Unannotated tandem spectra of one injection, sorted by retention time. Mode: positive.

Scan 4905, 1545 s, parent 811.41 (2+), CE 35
strong (>30%): 680.11 736.76
medium (5-30%): 666.54 681.02 722.72 788.25 1164.56 1165.57
weak (<5%): 308.23 538.30 665.80 723.50 727.54 728.48 789.00 793.28 794.07 801.86 994.37 995.44 1065.52 1066.44 1166.66 1221.59 1222.53

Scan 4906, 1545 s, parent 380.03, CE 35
strong (>30%): 311.95

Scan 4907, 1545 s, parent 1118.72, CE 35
strong (>30%): 426.08 585.32 794.50 953.74 956.44 971.09 1070.35 1082.00
medium (5-30%): 463.49 529.45 591.17 827.13 1020.00 1085.04 1100.60

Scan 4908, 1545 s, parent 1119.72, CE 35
strong (>30%): 626.14 806.53 983.61 1020.26 1085.73 1101.31
medium (5-30%): 357.09 602.42 751.34 762.54 772.15 901.25 921.88 924.86 928.62 957.23 972.30 1043.77 1069.28 1087.00
weak (<5%): 515.26 869.33

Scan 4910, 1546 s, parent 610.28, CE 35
strong (>30%): 397.23 448.21
medium (5-30%): 195.13 236.17 365.26 368.19 398.22 436.21 449.24 577.28 578.34
weak (<5%): 174.15 224.25 366.19 369.20 434.23 437.26 592.29

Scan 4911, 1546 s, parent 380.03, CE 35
strong (>30%): 311.90

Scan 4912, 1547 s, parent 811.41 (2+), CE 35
strong (>30%): 680.12 736.64
medium (5-30%): 665.82 666.50 681.00 722.71 737.47 788.20 793.70 801.70 1065.58 1164.55 1165.58 1221.64
weak (<5%): 308.24 456.43 727.76 728.56 789.03 792.90 994.37 995.43 1066.57 1166.53 1222.63

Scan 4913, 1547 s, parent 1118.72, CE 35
strong (>30%): 646.15 938.61 1101.08
medium (5-30%): 436.99 581.03 714.72 749.08 884.33 956.06 956.73 1082.71 1100.32

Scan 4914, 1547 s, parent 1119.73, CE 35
strong (>30%): 390.92 650.46 763.57 781.83 939.23 957.28 1055.73 1068.94 1101.15
medium (5-30%): 340.06 434.24 733.59 751.45 894.06 1073.65 1083.42

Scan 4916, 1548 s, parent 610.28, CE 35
strong (>30%): 397.25 398.26 448.18 449.31
medium (5-30%): 195.10 236.17 365.23 366.24 368.17 436.17 577.25 578.35
weak (<5%): 174.25 192.23 223.96 336.34 369.28 434.26 437.16 592.21

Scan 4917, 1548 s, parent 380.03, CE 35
strong (>30%): 311.90

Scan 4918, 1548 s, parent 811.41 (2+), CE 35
strong (>30%): 680.09 736.60
medium (5-30%): 666.10 680.98 722.64 737.40 787.79 788.56 793.71 801.75 1065.51 1164.58 1165.55 1221.57 1222.58
weak (<5%): 308.22 666.95 727.75 728.49 738.03 792.72 994.38 995.48 1066.48 1166.60 1223.56

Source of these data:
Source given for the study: Brassica oleracea var. capitata
MS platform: LTQ-FT (Thermo Fisher Scientific)
Sample: cultivar: YR Seisyun; treatment: 0t compost; organism: Brassica oleracea var. capitata; tissue: leaf
Study: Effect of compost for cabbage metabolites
